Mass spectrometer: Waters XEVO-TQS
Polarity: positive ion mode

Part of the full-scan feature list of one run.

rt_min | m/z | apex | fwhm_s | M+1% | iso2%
1.21 | 458.815 | 1.3e8 | 114 | - | -
1.21 | 515.594 | 1.3e8 | 82 | - | -
1.21 | 515.466 | 1.3e8 | 133 | - | -
1.21 | 515.402 | 1.3e8 | 136 | - | -
1.21 | 515.338 | 1.3e8 | 111 | - | -
1.21 | 515.146 | 1.3e8 | 136 | - | -
1.21 | 515.082 | 1.3e8 | 123 | - | -
1.21 | 515.018 | 1.3e8 | 114 | - | -
1.21 | 514.826 | 1.3e8 | 165 | - | -
1.21 | 457.855 | 1.3e8 | 209 | - | -
1.21 | 457.791 | 1.3e8 | 111 | - | -
1.21 | 514.762 | 1.3e8 | 196 | - | -
1.21 | 514.698 | 1.3e8 | 275 | - | -
1.21 | 459.647 | 1.3e8 | 47 | - | -
1.21 | 459.583 | 1.3e8 | 54 | - | -
1.21 | 459.711 | 1.1e8 | 47 | - | -
1.21 | 459.839 | 5.7e7 | 16 | - | -
1.21 | 460.352 | 3.7e7 | 16 | - | -
1.21 | 460.031 | 3.6e7 | 38 | - | -
1.21 | 402.291 | 3.4e7 | 47 | - | -
1.21 | 460.415 | 3.4e7 | 16 | - | -
1.21 | 460.223 | 3.3e7 | 44 | - | -
1.21 | 460.159 | 3.3e7 | 19 | - | -
1.21 | 460.480 | 3.2e7 | 38 | - | -
1.21 | 402.419 | 3.1e7 | 63 | - | -
1.21 | 402.227 | 3.0e7 | 54 | - | -
1.21 | 460.095 | 3.0e7 | 35 | - | -
1.21 | 460.543 | 3.0e7 | 41 | - | -
1.21 | 460.608 | 2.8e7 | 66 | - | -
1.21 | 402.483 | 2.7e7 | 73 | - | -
1.21 | 402.099 | 2.7e7 | 85 | - | -
1.21 | 402.355 | 2.7e7 | 82 | - | -
1.21 | 488.133 | 2.5e7 | 16 | - | -
1.21 | 402.548 | 2.3e7 | 44 | - | -
1.21 | 402.611 | 2.2e7 | 25 | - | -
1.21 | 401.843 | 2.0e7 | 89 | - | -
1.21 | 401.907 | 1.9e7 | 174 | - | -
1.21 | 401.779 | 1.7e7 | 101 | - | -
1.21 | 402.676 | 1.6e7 | 57 | - | -
1.21 | 609.753 | 1.5e7 | 63 | - | -
1.21 | 609.817 | 1.4e7 | 79 | - | -
1.21 | 542.734 | 1.4e7 | 57 | - | -
1.21 | 571.539 | 1.4e7 | 51 | - | -
1.21 | 430.201 | 1.2e7 | 101 | - | -
1.21 | 610.457 | 1.1e7 | 70 | - | -
1.21 | 430.521 | 1.1e7 | 95 | - | -
1.27 | 361.834 | 1.2e8 | 158 | - | -
1.27 | 362.218 | 1.1e8 | 130 | - | -
1.27 | 362.410 | 1.1e8 | 142 | - | -
1.27 | 362.154 | 1.1e8 | 139 | - | -
1.27 | 361.962 | 1.1e8 | 130 | - | -
1.27 | 362.346 | 1.1e8 | 155 | - | -
1.27 | 362.090 | 1.1e8 | 142 | - | -
1.27 | 362.026 | 1.0e8 | 152 | - | -
1.27 | 362.474 | 9.9e7 | 123 | - | -
1.27 | 362.538 | 9.5e7 | 79 | - | -
1.27 | 362.602 | 8.2e7 | 139 | - | -
1.27 | 362.666 | 5.5e7 | 79 | - | -
1.27 | 388.208 | 4.7e7 | 85 | - | -
1.27 | 388.336 | 4.6e7 | 130 | - | -
1.27 | 388.144 | 4.4e7 | 114 | - | -
1.27 | 388.272 | 4.4e7 | 152 | - | -
1.27 | 388.400 | 4.2e7 | 139 | - | -
1.27 | 388.528 | 4.2e7 | 60 | - | -
1.27 | 388.080 | 4.0e7 | 139 | - | -
1.27 | 387.952 | 3.9e7 | 120 | - | -
1.27 | 388.464 | 3.7e7 | 136 | - | -
1.27 | 387.888 | 3.7e7 | 85 | - | -
1.27 | 388.016 | 3.4e7 | 127 | - | -
1.27 | 388.592 | 3.3e7 | 63 | - | -
1.27 | 362.730 | 3.1e7 | 155 | - | -
1.27 | 387.824 | 2.6e7 | 117 | - | -
1.27 | 388.656 | 2.6e7 | 85 | - | -
1.27 | 268.434 | 2.5e7 | 60 | - | -
1.27 | 268.050 | 2.5e7 | 95 | - | -
1.27 | 268.178 | 2.4e7 | 104 | - | -
1.27 | 268.370 | 2.4e7 | 155 | - | -
1.27 | 268.242 | 2.3e7 | 117 | - | -
1.27 | 268.114 | 2.3e7 | 101 | - | -
1.27 | 359.594 | 2.3e7 | 165 | - | -
1.27 | 268.306 | 2.2e7 | 127 | - | -
1.27 | 267.922 | 2.1e7 | 101 | - | -
1.27 | 387.760 | 2.0e7 | 60 | - | -
1.27 | 388.720 | 1.7e7 | 158 | - | -
1.27 | 362.858 | 1.6e7 | 89 | - | -
1.27 | 389.169 | 1.5e7 | 66 | - | -
1.27 | 389.425 | 1.3e7 | 114 | - | -
1.27 | 389.104 | 1.3e7 | 89 | - | -
1.27 | 389.233 | 1.3e7 | 127 | - | -
1.27 | 389.361 | 1.3e7 | 104 | - | -
1.27 | 389.297 | 1.3e7 | 114 | - | -
1.27 | 408.181 | 1.2e7 | 35 | - | -
1.27 | 389.040 | 1.2e7 | 108 | - | -
1.27 | 389.489 | 1.2e7 | 54 | - | -
1.27 | 388.912 | 1.1e7 | 98 | - | -
1.27 | 389.553 | 1.1e7 | 22 | - | -
1.27 | 388.848 | 1.1e7 | 111 | - | -
1.32 | 361.706 | 1.3e8 | 307 | - | -
1.32 | 361.770 | 1.3e8 | 158 | - | -
1.32 | 333.795 | 1.3e8 | 155 | - | -
1.32 | 334.307 | 1.2e8 | 127 | - | -
1.32 | 334.243 | 1.2e8 | 152 | - | -
1.32 | 334.371 | 1.2e8 | 152 | - | -
1.32 | 334.115 | 1.1e8 | 152 | - | -
1.32 | 334.179 | 1.1e8 | 155 | - | -
1.32 | 333.859 | 1.1e8 | 155 | - | -
1.32 | 334.051 | 1.1e8 | 152 | - | -
1.32 | 333.987 | 1.1e8 | 127 | - | -
1.32 | 333.923 | 1.1e8 | 155 | - | -
1.32 | 334.435 | 1.1e8 | 152 | - | -
1.32 | 334.499 | 1.1e8 | 149 | - | -
1.32 | 362.282 | 1.0e8 | 152 | - | -
1.32 | 361.898 | 1.0e8 | 155 | - | -
1.32 | 334.564 | 8.8e7 | 149 | - | -
1.32 | 334.628 | 6.4e7 | 120 | - | -
1.32 | 334.692 | 4.4e7 | 57 | - | -
1.32 | 240.074 | 3.5e7 | 117 | - | -
1.32 | 240.330 | 3.4e7 | 130 | - | -
1.32 | 240.202 | 3.3e7 | 139 | - | -
1.32 | 240.266 | 3.3e7 | 155 | - | -
1.32 | 240.010 | 3.3e7 | 158 | - | -
1.32 | 240.458 | 3.1e7 | 101 | - | -
1.32 | 239.946 | 2.9e7 | 152 | - | -
1.32 | 240.522 | 2.8e7 | 73 | - | -
1.32 | 239.882 | 2.4e7 | 136 | - | -
1.32 | 239.818 | 2.3e7 | 133 | - | -
1.32 | 268.498 | 2.1e7 | 89 | - | -
1.32 | 334.756 | 2.0e7 | 149 | - | -
1.32 | 362.794 | 2.0e7 | 155 | - | -
1.32 | 267.986 | 1.9e7 | 158 | - | -
1.32 | 240.586 | 1.7e7 | 76 | - | -
1.32 | 239.754 | 1.5e7 | 139 | - | -
1.32 | 334.820 | 1.3e7 | 152 | - | -
1.32 | 91.287 | 1.2e7 | 66 | - | -
1.32 | 335.140 | 1.2e7 | 85 | - | -
1.32 | 91.223 | 1.2e7 | 19 | - | -
1.32 | 90.839 | 1.1e7 | 70 | - | -
1.32 | 91.159 | 1.1e7 | 82 | - | -
1.32 | 334.948 | 1.1e7 | 44 | - | -
1.32 | 335.268 | 1.1e7 | 57 | - | -
1.32 | 331.555 | 1.0e7 | 117 | - | -
1.37 | 333.731 | 1.3e8 | 218 | - | -
1.37 | 303.836 | 1.3e8 | 165 | - | -
1.37 | 304.540 | 1.3e8 | 165 | - | -
1.37 | 304.604 | 1.0e8 | 136 | - | -
1.37 | 303.772 | 1.0e8 | 161 | - | -
1.37 | 331.619 | 7.1e7 | 44 | - | -
1.37 | 303.708 | 6.3e7 | 60 | - | -
1.37 | 304.668 | 6.0e7 | 133 | - | -
1.37 | 305.244 | 5.0e7 | 158 | - | -
1.37 | 305.180 | 4.7e7 | 155 | - | -
1.37 | 305.116 | 4.6e7 | 165 | - | -
1.37 | 305.308 | 4.5e7 | 158 | - | -
1.37 | 305.052 | 4.5e7 | 165 | - | -
1.37 | 305.436 | 4.5e7 | 161 | - | -
1.37 | 305.372 | 4.5e7 | 130 | - | -
1.37 | 304.860 | 4.3e7 | 123 | - | -
1.37 | 304.924 | 4.2e7 | 165 | - | -
1.37 | 304.732 | 4.2e7 | 161 | - | -
1.37 | 304.988 | 4.0e7 | 168 | - | -
1.37 | 305.500 | 3.9e7 | 130 | - | -
1.37 | 304.796 | 3.8e7 | 165 | - | -
1.37 | 240.138 | 3.0e7 | 152 | - | -
1.37 | 305.564 | 3.0e7 | 127 | - | -
1.37 | 240.394 | 3.0e7 | 108 | - | -
1.37 | 91.031 | 1.2e7 | 54 | - | -
1.37 | 334.884 | 1.1e7 | 130 | - | -
1.42 | 140.137 | 3.3e7 | 60 | - | -
1.42 | 139.881 | 3.1e7 | 73 | - | -
1.42 | 139.689 | 2.5e7 | 51 | - | -
1.42 | 610.137 | 1.5e7 | 82 | - | -
1.42 | 140.329 | 1.4e7 | 92 | - | -
1.48 | 609.625 | 1.3e7 | 82 | - | -
1.58 | 610.201 | 1.4e7 | 73 | - | -
1.58 | 609.561 | 1.3e7 | 66 | - | -
1.63 | 514.634 | 1.3e8 | 332 | - | -
1.69 | 359.658 | 1.0e8 | 165 | - | -
2.11 | 457.983 | 1.3e8 | 348 | - | -
2.11 | 513.673 | 1.0e7 | 82 | - | -
2.32 | 457.983 | 1.3e8 | 348 | - | -
2.32 | 514.569 | 1.3e8 | 354 | - | -
2.64 | 458.175 | 1.3e8 | 380 | - | -
2.64 | 514.250 | 1.3e8 | 370 | - | -
2.69 | 458.047 | 1.3e8 | 370 | - | -
2.79 | 514.185 | 1.3e8 | 370 | - | -
3.01 | 514.377 | 1.3e8 | 373 | - | -
3.06 | 514.442 | 1.3e8 | 370 | - | -
3.11 | 458.303 | 1.3e8 | 389 | - | -
3.43 | 150.381 | 1.3e7 | 54 | - | -
3.48 | 140.073 | 3.0e7 | 57 | - | -
3.48 | 139.561 | 1.7e7 | 44 | - | -
3.48 | 149.996 | 1.6e7 | 54 | - | -
3.48 | 180.727 | 1.4e7 | 73 | - | -
3.48 | 832.946 | 1.0e7 | 54 | - | -
3.53 | 140.201 | 2.8e7 | 54 | - | -
3.53 | 139.753 | 2.6e7 | 47 | - | -
3.53 | 139.625 | 2.0e7 | 44 | - | -
3.59 | 149.932 | 1.9e7 | 54 | - | -
3.59 | 149.868 | 1.8e7 | 47 | - | -
3.59 | 150.060 | 1.8e7 | 51 | - | -
